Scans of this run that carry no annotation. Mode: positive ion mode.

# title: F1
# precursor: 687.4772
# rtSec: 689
687.4770	1.00
679.4623	0.10
621.4234	0.12
563.3754	0.07
525.3582	0.06
505.3362	0.06
496.3329	0.09
467.8146	0.08
467.3101	0.11
447.2935	0.14
438.2899	0.14
409.2694	0.12
389.2547	0.07
380.7472	0.06
380.2488	0.06
331.2073	0.06
313.2022	0.09
117.0922	0.07

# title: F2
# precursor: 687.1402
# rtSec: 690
687.1415	1.00
680.4626	0.03
679.4637	0.08
621.4232	0.07
563.3765	0.07
525.3504	0.03
505.3360	0.06
496.3274	0.06
467.3084	0.05
447.2959	0.09
438.2880	0.08
409.7732	0.04
409.2666	0.08
389.2537	0.07
380.2485	0.04
351.2256	0.03
175.1334	0.03
117.0913	0.04

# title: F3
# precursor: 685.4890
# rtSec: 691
679.4612	0.74
621.4240	0.65
563.3760	0.63
525.3525	0.43
505.3377	0.85
496.3325	0.50
467.8157	0.29
467.3113	0.78
447.2943	1.00
438.2908	0.69
409.7710	0.34
409.2695	0.53
389.2538	0.73
380.2454	0.56
351.2284	0.29
186.1254	0.53
175.1338	0.46
117.0913	0.61

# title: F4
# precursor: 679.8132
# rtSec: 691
621.4208	0.20
563.3823	0.30
525.3491	0.21
505.3383	0.35
496.8323	0.23
496.3299	0.31
467.3122	0.35
447.2959	0.48
438.2918	0.30
409.2672	0.26
389.2508	0.30
380.2450	0.30
371.2433	0.21
366.1372	0.23
365.1371	1.00
337.1068	0.52
157.1231	0.20
117.0940	0.26

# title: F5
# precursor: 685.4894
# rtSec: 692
679.4628	0.77
622.4261	0.35
621.4214	0.89
563.3786	0.86
525.3534	0.41
505.3358	0.70
496.8371	0.35
496.3322	0.56
467.3107	0.74
447.2960	1.00
438.7883	0.36
438.2906	0.67
409.2684	0.59
389.2526	0.80
380.2474	0.48
351.2299	0.36
186.1252	0.37
117.0918	0.72

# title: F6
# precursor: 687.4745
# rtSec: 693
687.4777	1.00
679.4628	0.11
621.4175	0.08
563.3755	0.07
554.3723	0.04
525.3530	0.04
505.3358	0.08
496.3294	0.07
467.8124	0.05
467.3125	0.09
447.2940	0.13
438.7887	0.05
438.2896	0.09
409.2686	0.10
389.2525	0.06
380.2500	0.07
351.2259	0.04
117.0914	0.07

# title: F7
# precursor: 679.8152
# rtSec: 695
621.4281	0.34
563.3787	0.56
505.3357	0.53
496.3329	0.40
467.8100	0.28
467.3106	0.59
447.2943	0.70
438.2919	0.64
409.7709	0.28
409.2680	0.53
389.2510	0.42
380.2495	0.36
365.1362	1.00
337.1052	0.67
186.1253	0.36
175.1332	0.37
157.1212	0.28
117.0923	0.48

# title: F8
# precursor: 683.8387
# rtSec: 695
679.4622	0.91
621.4227	0.82
563.3785	0.68
525.3534	0.45
505.3353	0.84
496.3310	0.72
467.8147	0.41
467.3107	0.85
447.2952	1.00
438.7938	0.56
438.2911	0.85
409.2709	0.93
389.2516	0.69
380.2494	0.53
351.2238	0.41
186.1250	0.43
175.1339	0.64
117.0916	0.65

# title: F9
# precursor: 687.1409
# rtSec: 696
687.1409	1.00
679.4640	0.05
621.4204	0.05
563.3762	0.05
554.3735	0.03
525.3521	0.04
505.3389	0.05
496.3291	0.05
467.3118	0.06
447.2928	0.08
438.2893	0.04
409.2692	0.07
389.2509	0.06
380.2482	0.03
371.2434	0.03
351.2298	0.03
175.1339	0.03
117.0912	0.05

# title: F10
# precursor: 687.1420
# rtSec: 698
687.1403	1.00
679.4628	0.06
621.4182	0.06
563.3774	0.05
525.3563	0.03
505.3353	0.05
496.3342	0.05
467.3122	0.05
447.2950	0.07
438.7923	0.03
438.2899	0.05
409.7713	0.03
409.2702	0.06
389.2555	0.05
380.2481	0.04
313.1992	0.03
175.1340	0.04
117.0921	0.04

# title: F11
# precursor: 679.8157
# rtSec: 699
621.4180	0.26
563.3730	0.40
505.3374	0.45
467.8133	0.24
467.3084	0.33
447.2945	0.51
438.2899	0.42
409.2673	0.40
389.2521	0.43
380.7473	0.16
380.2432	0.23
365.1372	1.00
351.2263	0.18
337.1057	0.44
233.1756	0.26
175.1326	0.28
157.1058	0.19
117.0914	0.33

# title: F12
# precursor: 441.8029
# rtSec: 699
389.1718	0.67
287.1004	0.32
259.0381	0.58
179.0691	0.31
133.9754	0.31
115.9655	1.00

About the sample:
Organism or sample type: Homo sapiens
Acquired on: maXis
Preparation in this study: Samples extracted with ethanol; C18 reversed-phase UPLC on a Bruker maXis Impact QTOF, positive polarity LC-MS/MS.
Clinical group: healthy late preterm infant
Material: feces
Method: C18 RP-UPLC maXis Impact positive mode
